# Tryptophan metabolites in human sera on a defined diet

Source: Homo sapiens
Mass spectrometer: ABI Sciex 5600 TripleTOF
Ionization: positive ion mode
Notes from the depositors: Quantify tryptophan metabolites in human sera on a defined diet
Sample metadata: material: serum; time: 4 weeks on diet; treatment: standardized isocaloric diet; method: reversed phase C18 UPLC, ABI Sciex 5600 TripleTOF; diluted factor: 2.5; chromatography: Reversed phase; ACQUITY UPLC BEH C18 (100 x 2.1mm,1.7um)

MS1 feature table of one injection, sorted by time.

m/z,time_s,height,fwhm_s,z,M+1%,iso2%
141.176,941,2.1e2,16,-,-,-
125.107,941,2.0e2,28,-,-,-
282.281,941,1.6e2,11,-,-,-
85.108,941,1.2e2,11,-,-,-
81.076,941,1.1e2,41,-,-,-
257.202,941,1.1e2,23,-,-,-
409.342,941,1.0e2,25,-,-,-
111.089,941,9.4e1,16,-,-,-
123.091,941,8.4e1,18,-,-,-
53.847,941,7.6e1,113,-,-,-
394.338,941,7.2e1,21,-,-,-
107.093,941,6.8e1,18,-,-,-
149.107,941,4.5e1,18,-,-,-
380.253,943,7.5e2,16,1,22,46
423.319,943,5.6e2,14,-,-,-
441.349,943,4.4e2,16,-,-,-
367.375,943,3.9e2,11,-,-,-
327.263,943,3.4e2,16,-,-,-
430.427,943,2.7e2,94,-,-,-
383.335,943,2.1e2,30,-,-,-
447.434,943,2.0e2,14,-,-,-
499.465,943,2.0e2,23,-,-,-
489.377,943,1.7e2,28,2,81,-
115.085,943,1.5e2,18,-,-,-
404.407,943,1.5e2,11,-,-,-
297.310,943,1.2e2,46,-,-,-
286.311,943,1.1e2,28,-,-,-
478.890,943,7.7e1,23,-,-,-
465.413,945,1.8e2,16,-,-,-
431.399,945,1.6e2,16,-,-,-
354.225,945,1.3e2,23,-,-,-
336.216,945,1.2e2,28,-,-,-
417.382,945,9.6e1,21,-,-,-
225.209,945,8.5e1,18,-,-,-
310.272,945,6.2e1,23,-,-,-
70.996,945,4.4e1,25,-,-,-
433.418,948,7.8e2,11,1,39,-
302.279,948,7.6e2,7,-,-,-
393.131,948,4.9e2,7,-,-,-
489.409,948,4.5e2,28,-,-,-
415.404,948,2.8e2,14,-,-,-
466.232,948,2.5e2,12,-,-,-
452.432,948,2.2e2,21,-,-,-
467.358,948,1.7e2,25,-,-,-
395.409,948,1.6e2,18,-,-,-
254.200,948,1.5e2,14,-,-,-
205.178,948,1.3e2,28,-,-,-
400.317,948,1.2e2,18,-,-,-
393.262,948,1.2e2,23,-,-,-
313.308,948,1.1e2,37,-,-,-
235.193,948,1.1e2,133,-,-,-
475.358,948,1.1e2,18,-,-,-
420.368,948,1.0e2,23,-,-,-
385.393,948,9.2e1,21,-,-,-
329.306,950,3.7e2,21,-,-,-
291.300,950,1.8e2,14,-,-,-
311.290,950,1.6e2,25,-,-,-
136.074,950,1.3e2,115,-,-,-
179.161,950,9.2e1,51,-,-,-
297.275,952,3.2e2,18,-,-,-
261.177,952,2.6e2,32,-,-,-
353.219,952,1.3e2,14,-,-,-
481.371,955,1.5e2,14,-,-,-
490.379,955,1.0e2,16,-,-,-
409.427,957,4.1e2,7,-,-,-
488.368,957,3.5e2,12,-,-,-
285.311,957,3.3e2,18,-,-,-
468.438,957,1.9e2,16,-,-,-
253.245,957,1.7e2,18,-,-,-
442.355,957,1.6e2,23,-,-,-
471.394,957,1.5e2,12,-,-,-
366.303,957,1.4e2,28,-,-,-
185.133,957,8.5e1,37,-,-,-
241.204,957,6.2e1,16,-,-,-
159.624,959,1.3e2,32,-,-,-
257.204,959,1.1e2,21,-,-,-
235.231,959,1.0e2,23,-,-,-
189.183,959,9.7e1,32,-,-,-
427.292,959,8.5e1,21,-,-,-
56.015,959,6.6e1,28,-,-,-
403.138,959,5.9e1,18,-,-,-
435.325,961,3.1e2,7,-,-,-
423.429,961,2.7e2,14,-,-,-
156.152,961,2.5e2,9,-,-,-
301.178,961,2.2e2,34,-,-,-
210.206,961,2.1e2,7,-,-,-
184.188,961,2.0e2,28,-,-,-
293.240,961,2.0e2,14,-,-,-
170.170,961,1.8e2,11,-,-,-
179.196,961,1.7e2,23,-,-,-
403.322,961,1.7e2,60,-,-,-
332.331,961,1.7e2,21,-,-,-
493.385,961,1.5e2,28,-,-,-
142.135,961,1.5e2,23,-,-,-
364.855,961,1.5e2,57,-,-,-
488.401,961,1.5e2,21,-,-,-
373.317,961,1.3e2,14,-,-,-
224.224,961,1.2e2,37,-,-,-
238.242,961,9.6e1,14,-,-,-
393.376,961,9.6e1,21,-,-,-
243.235,961,8.6e1,21,-,-,-
161.147,961,6.6e1,9,-,-,-
341.344,964,6.1e2,16,1,33,-
377.361,964,1.4e2,78,-,-,-
387.298,964,1.3e2,16,-,-,-
345.318,964,8.8e1,14,-,-,-
54.036,964,8.4e1,21,-,-,-
84.966,964,7.6e1,44,-,-,-
358.346,964,6.5e1,18,-,-,-
102.100,964,6.1e1,11,-,-,-
359.357,966,5.3e2,16,-,-,-
465.415,966,3.8e2,7,-,-,-
405.420,966,3.0e2,21,1,20,-
463.434,966,2.6e2,25,1,49,-
461.378,966,2.2e2,25,-,-,-
267.296,966,1.3e2,23,-,-,-
294.319,966,9.7e1,14,-,-,-
293.317,968,2.6e2,18,-,-,-
371.307,968,1.6e2,37,-,-,-
467.364,968,1.5e2,11,-,-,-
412.819,968,1.3e2,34,-,-,-
309.365,968,1.1e2,18,-,-,-
94.072,968,8.4e1,90,-,-,-
310.276,971,6.2e1,21,-,-,-
379.328,973,2.9e2,12,-,-,-
240.222,973,1.6e2,7,-,-,-
194.138,973,8.2e1,51,-,-,-
226.204,975,8.3e2,14,-,-,-
403.402,975,7.3e2,9,1,20,-
250.205,975,6.4e2,11,-,-,-
449.415,975,5.3e2,32,1,48,-
266.203,975,3.8e2,11,-,-,-
431.403,975,3.6e2,25,-,-,-
471.399,975,3.4e2,18,1,30,-
198.206,975,2.9e2,11,-,-,-
416.328,975,2.3e2,44,-,-,-
211.192,975,2.3e2,11,-,-,-
353.371,975,1.9e2,16,-,-,-
495.461,975,1.9e2,7,-,-,-
487.363,975,1.8e2,16,-,-,-
429.311,975,1.7e2,30,-,-,-
193.178,975,1.5e2,14,-,-,-
491.425,975,1.5e2,18,-,-,-
494.710,975,1.4e2,18,-,-,-
357.319,975,1.2e2,21,-,-,-
385.380,975,1.1e2,16,-,-,-
262.182,975,7.5e1,23,-,-,-
389.385,975,5.6e1,14,-,-,-
431.327,978,1.9e2,16,-,-,-
337.203,978,1.5e2,51,-,-,-
164.160,978,1.0e2,143,-,-,-
395.376,978,9.0e1,30,-,-,-
285.165,978,4.8e1,18,-,-,-
299.292,982,2.4e2,23,-,-,-
214.203,982,2.0e2,11,-,-,-
383.361,982,1.7e2,21,-,-,-
469.441,982,1.6e2,16,-,-,-
424.324,982,1.6e2,67,-,-,-
379.359,982,1.4e2,37,-,-,-
416.832,982,1.3e2,48,-,-,-
199.115,982,1.1e2,69,-,-,-
193.141,982,1.0e2,48,-,-,-
241.206,982,7.9e1,21,-,-,-
405.880,982,7.8e1,39,-,-,-
96.968,982,5.3e1,32,-,-,-
487.400,984,4.4e2,9,-,-,-
387.299,984,4.4e2,14,-,-,-
247.268,984,3.5e2,11,-,-,-
409.315,984,3.0e2,11,-,-,-
488.540,984,2.9e2,23,-,-,-
475.438,984,2.7e2,21,-,-,-
445.417,984,2.4e2,14,-,-,-
239.263,984,2.3e2,11,-,-,-
424.827,984,2.1e2,37,-,-,-
463.395,984,2.1e2,37,-,-,-
250.279,984,2.1e2,11,-,-,-
487.355,984,2.0e2,11,-,-,-
453.351,984,2.0e2,23,-,-,-
339.222,984,1.8e2,21,-,-,-
337.820,984,1.7e2,18,-,-,-
475.366,984,1.6e2,18,-,-,-
305.278,984,1.5e2,18,-,-,-
221.177,984,1.4e2,14,-,-,-
385.386,984,1.4e2,39,-,-,-
407.399,984,1.2e2,21,-,-,-
404.320,984,1.2e2,14,-,-,-
335.257,984,1.1e2,16,-,-,-
401.387,984,1.1e2,14,-,-,-
327.116,984,1.1e2,41,-,-,-
477.448,984,1.0e2,55,-,-,-
466.413,984,7.7e1,25,-,-,-
353.343,984,7.4e1,30,-,-,-
326.416,984,7.0e1,28,-,-,-
157.137,984,6.5e1,18,-,-,-
365.305,984,5.7e1,21,-,-,-
436.449,987,2.6e2,9,-,-,-
375.333,987,2.2e2,28,-,-,-
136.124,987,2.2e2,62,-,-,-
496.394,987,1.6e2,53,-,-,-
485.381,987,1.4e2,21,-,-,-
